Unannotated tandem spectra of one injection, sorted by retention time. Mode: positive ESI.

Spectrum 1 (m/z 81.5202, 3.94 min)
75.0123 (I=999)
79.0160 (I=760)
79.5190 (I=805)
79.9238 (I=253)

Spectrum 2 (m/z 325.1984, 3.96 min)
99.0879 (I=469)
135.0845 (I=505)
137.0954 (I=560)
153.0894 (I=731)
155.0860 (I=451)
165.0253 (I=390)
188.1082 (I=481)
205.1238 (I=420)
225.1496 (I=390)
239.1094 (I=402)
247.1351 (I=560)
259.1457 (I=463)
289.1801 (I=475)
291.1939 (I=999)
297.1592 (I=500)
309.2037 (I=652)
323.1815 (I=621)
325.1990 (I=914)

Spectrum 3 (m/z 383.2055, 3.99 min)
123.0803 (I=459)
125.0944 (I=647)
151.0789 (I=421)
163.0925 (I=434)
167.1057 (I=679)
191.1252 (I=434)
199.1484 (I=421)
228.9483 (I=496)
231.0620 (I=440)
247.1226 (I=415)
259.1318 (I=999)
265.1306 (I=415)
268.1680 (I=427)
287.1954 (I=685)
308.1649 (I=446)
367.2170 (I=559)
367.2420 (I=641)
381.1889 (I=754)

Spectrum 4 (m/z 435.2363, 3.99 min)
87.0414 (I=200)
143.1159 (I=134)
168.1096 (I=121)
169.0570 (I=129)
185.1314 (I=153)
192.1380 (I=112)
236.8459 (I=116)
265.1648 (I=114)
351.1849 (I=111)
371.0542 (I=119)
401.2221 (I=119)
401.2529 (I=122)
416.2335 (I=136)
419.2713 (I=111)
420.2769 (I=151)
433.2177 (I=215)
433.2542 (I=231)
435.2366 (I=999)

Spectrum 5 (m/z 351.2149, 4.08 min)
95.0626 (I=116)
105.0755 (I=124)
114.0912 (I=228)
135.0828 (I=109)
139.0720 (I=108)
151.1133 (I=109)
174.0568 (I=111)
191.1472 (I=113)
192.1077 (I=111)
222.1140 (I=214)
233.1095 (I=114)
259.1581 (I=121)
266.1046 (I=113)
296.2449 (I=145)
333.2074 (I=150)
349.1895 (I=196)
349.2478 (I=278)
351.2151 (I=999)

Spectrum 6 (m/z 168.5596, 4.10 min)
83.0845 (I=111)
84.9561 (I=113)
105.0338 (I=999)
106.0363 (I=152)
107.0452 (I=92)
112.9908 (I=92)
115.0071 (I=301)
129.0890 (I=111)
133.0151 (I=281)
141.1263 (I=144)
148.0442 (I=212)
148.9918 (I=109)
151.0314 (I=168)
154.0552 (I=109)
157.0518 (I=453)
158.0788 (I=114)
166.0587 (I=355)
167.0424 (I=120)

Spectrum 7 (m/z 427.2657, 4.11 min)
105.0319 (I=149)
107.0886 (I=176)
112.0853 (I=141)
117.0942 (I=192)
137.0675 (I=157)
151.1160 (I=133)
160.9909 (I=165)
183.1026 (I=191)
214.1113 (I=178)
258.0996 (I=165)
278.1569 (I=128)
295.0914 (I=144)
307.1732 (I=154)
308.1415 (I=172)
309.1303 (I=135)
311.1526 (I=202)
425.2148 (I=196)
427.2664 (I=999)

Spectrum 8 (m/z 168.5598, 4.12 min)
96.9940 (I=77)
98.9949 (I=77)
105.0338 (I=999)
115.0076 (I=131)
117.0671 (I=86)
121.0631 (I=75)
133.0199 (I=77)
141.1300 (I=99)
148.0734 (I=81)
150.9689 (I=86)
151.0281 (I=131)
151.0844 (I=107)
156.9908 (I=90)
157.0538 (I=368)
160.1050 (I=113)
161.0423 (I=92)
165.1028 (I=130)
166.0562 (I=193)

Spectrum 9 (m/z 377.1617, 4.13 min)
95.0845 (I=75)
149.0937 (I=105)
150.1248 (I=94)
151.0055 (I=88)
151.1179 (I=88)
157.0531 (I=88)
160.9893 (I=161)
166.0997 (I=77)
226.0544 (I=73)
249.0975 (I=97)
249.1026 (I=132)
258.1011 (I=999)
258.9403 (I=78)
259.1035 (I=132)
272.1252 (I=78)
278.1734 (I=79)
295.0844 (I=79)
375.1735 (I=77)

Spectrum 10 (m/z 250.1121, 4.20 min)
99.0800 (I=139)
105.0319 (I=164)
113.0810 (I=148)
132.0469 (I=145)
147.1265 (I=175)
163.0737 (I=213)
175.0917 (I=141)
188.0590 (I=154)
188.9871 (I=157)
189.0992 (I=159)
193.0594 (I=173)
203.0550 (I=209)
211.1471 (I=173)
217.1052 (I=161)
219.0930 (I=141)
220.1006 (I=150)
231.0890 (I=173)
250.1125 (I=999)

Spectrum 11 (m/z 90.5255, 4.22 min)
79.0189 (I=562)
80.0340 (I=126)
87.9788 (I=244)
88.0241 (I=999)

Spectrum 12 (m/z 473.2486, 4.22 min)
155.1107 (I=68)
209.0836 (I=46)
213.0930 (I=48)
233.0780 (I=169)
253.1725 (I=47)
261.1093 (I=999)
262.1137 (I=235)
287.1111 (I=46)
305.1724 (I=47)
333.6573 (I=48)
369.1942 (I=58)
387.2039 (I=52)
395.2141 (I=46)
452.2322 (I=50)
453.2364 (I=70)
458.2601 (I=48)
466.9364 (I=52)
473.2553 (I=48)

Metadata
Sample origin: Homo sapiens
Acquired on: maXis (Bruker Daltonics maXis series)
Study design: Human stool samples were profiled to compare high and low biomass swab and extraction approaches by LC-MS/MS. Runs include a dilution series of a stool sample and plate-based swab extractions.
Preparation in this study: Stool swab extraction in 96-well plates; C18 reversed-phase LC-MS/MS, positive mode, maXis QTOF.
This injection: material: human stool
Project: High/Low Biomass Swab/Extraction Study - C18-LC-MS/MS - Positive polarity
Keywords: HighBiomass, LowBiomass
